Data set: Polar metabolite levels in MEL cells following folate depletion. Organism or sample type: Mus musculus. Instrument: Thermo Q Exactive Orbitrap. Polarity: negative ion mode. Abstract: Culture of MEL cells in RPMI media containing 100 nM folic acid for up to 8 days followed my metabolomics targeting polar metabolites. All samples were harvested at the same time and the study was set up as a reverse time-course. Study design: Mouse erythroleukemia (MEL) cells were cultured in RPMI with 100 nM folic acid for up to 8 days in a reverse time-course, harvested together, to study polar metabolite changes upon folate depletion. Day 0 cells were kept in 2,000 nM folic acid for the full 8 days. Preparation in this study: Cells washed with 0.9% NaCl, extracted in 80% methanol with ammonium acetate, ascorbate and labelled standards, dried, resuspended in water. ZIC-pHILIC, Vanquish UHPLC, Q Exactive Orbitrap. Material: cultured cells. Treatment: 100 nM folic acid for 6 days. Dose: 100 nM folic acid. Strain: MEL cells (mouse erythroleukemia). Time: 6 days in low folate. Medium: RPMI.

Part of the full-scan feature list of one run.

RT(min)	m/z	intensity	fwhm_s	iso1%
8.97	197.023	4.5e6	11	5
8.97	211.002	1.4e6	18	-
8.97	382.552	9.8e5	14	-
8.97	192.989	9.1e5	14	-
8.97	316.118	8.6e5	14	15
8.97	436.160	6.5e5	16	18
8.97	328.118	6.4e5	14	-
8.97	387.155	5.0e5	11	14
9.01	130.051	2.6e7	14	6
9.01	88.041	4.8e6	9	-
9.01	128.036	1.8e6	14	-
9.01	101.025	1.4e6	29	-
9.01	87.009	1.2e6	9	-
9.01	310.115	6.6e5	14	-
9.05	165.041	3.7e6	18	6
9.05	195.052	5.4e5	16	-
9.08	254.016	7.7e5	20	9
9.12	147.030	8.9e6	32	5
9.12	111.009	2.9e6	20	-
9.12	99.009	2.3e6	9	-
9.12	379.070	1.2e6	32	18
9.16	346.057	5.4e6	11	10
9.16	383.048	3.7e6	20	13
9.16	89.025	2.8e6	25	3
9.16	179.057	1.7e6	23	6
9.16	101.025	1.6e6	30	7
9.16	100.986	8.1e5	27	-
9.16	401.059	8.0e5	14	12
9.16	119.035	7.1e5	34	-
9.16	161.046	6.0e5	27	-
9.16	391.034	5.2e5	14	18
9.20	130.023	7.6e5	92	-
9.20	347.027	5.7e5	23	-
9.24	94.981	7.2e6	32	-
9.27	662.105	7.6e6	11	25
9.27	540.055	2.8e6	11	17
9.27	127.052	2.5e6	11	-
9.27	294.030	2.4e6	16	-
9.27	307.035	1.2e6	11	-
9.27	167.044	1.2e6	9	-
9.27	165.020	9.0e5	25	-
9.31	145.062	6.0e7	14	6
9.31	129.020	1.4e7	43	-
9.31	375.039	3.1e6	11	14
9.31	111.009	2.6e6	29	-
9.31	368.057	2.6e6	20	-
9.31	365.037	2.1e6	16	-
9.31	197.007	1.6e6	11	-
9.31	189.004	1.4e6	23	-
9.31	470.062	1.2e6	9	-
9.31	393.049	1.2e6	11	-
9.31	123.902	9.3e5	11	-
9.31	201.022	8.1e5	7	-
9.31	84.009	6.3e5	94	-
9.31	522.089	5.2e5	7	-
9.35	175.015	1.6e7	25	-
9.35	838.142	4.5e6	9	36
9.35	71.014	1.6e6	32	-
9.39	174.018	1.2e7	32	-
9.39	87.009	1.1e7	7	-
9.39	175.086	6.0e6	7	-
9.39	175.045	2.5e6	7	-
9.39	157.015	1.0e6	11	-
9.43	115.004	6.2e7	11	-
9.43	373.040	1.5e7	27	-
9.43	174.951	5.0e6	14	-
9.43	175.005	2.0e6	11	-
9.43	350.050	1.7e6	14	-
9.43	175.120	1.6e6	7	-
9.43	375.004	1.4e6	14	-
9.46	174.947	9.0e6	20	-
9.46	175.013	7.1e6	25	-
9.46	175.011	2.9e6	14	-
9.46	389.015	2.4e6	14	-
9.46	91.745	8.4e5	9	-
9.50	175.032	2.3e7	20	-
9.50	174.962	1.1e7	7	-
9.50	116.007	3.2e6	25	-
9.50	374.043	2.7e6	20	-
9.50	351.080	2.4e6	14	-
9.50	99.009	2.2e6	29	-
9.50	112.988	2.2e6	14	-
9.50	549.059	2.0e6	25	-
9.54	175.025	5.6e9	25	7
9.54	351.058	3.9e8	25	14
9.54	87.009	1.4e7	9	-
9.54	131.046	8.7e6	14	-
9.54	113.025	5.2e6	27	-
9.58	115.004	7.3e7	16	-
9.58	175.018	3.4e7	25	-
9.58	127.004	5.6e6	23	-
9.58	86.001	2.2e6	18	-
9.61	175.033	3.5e7	25	-
9.61	174.963	1.0e7	11	-
9.61	178.032	6.2e6	25	-
9.61	175.007	4.7e6	7	-
9.61	354.066	1.9e6	20	-
9.61	85.030	1.8e6	39	-
9.65	175.043	3.3e6	11	-
9.69	359.044	2.4e7	50	13
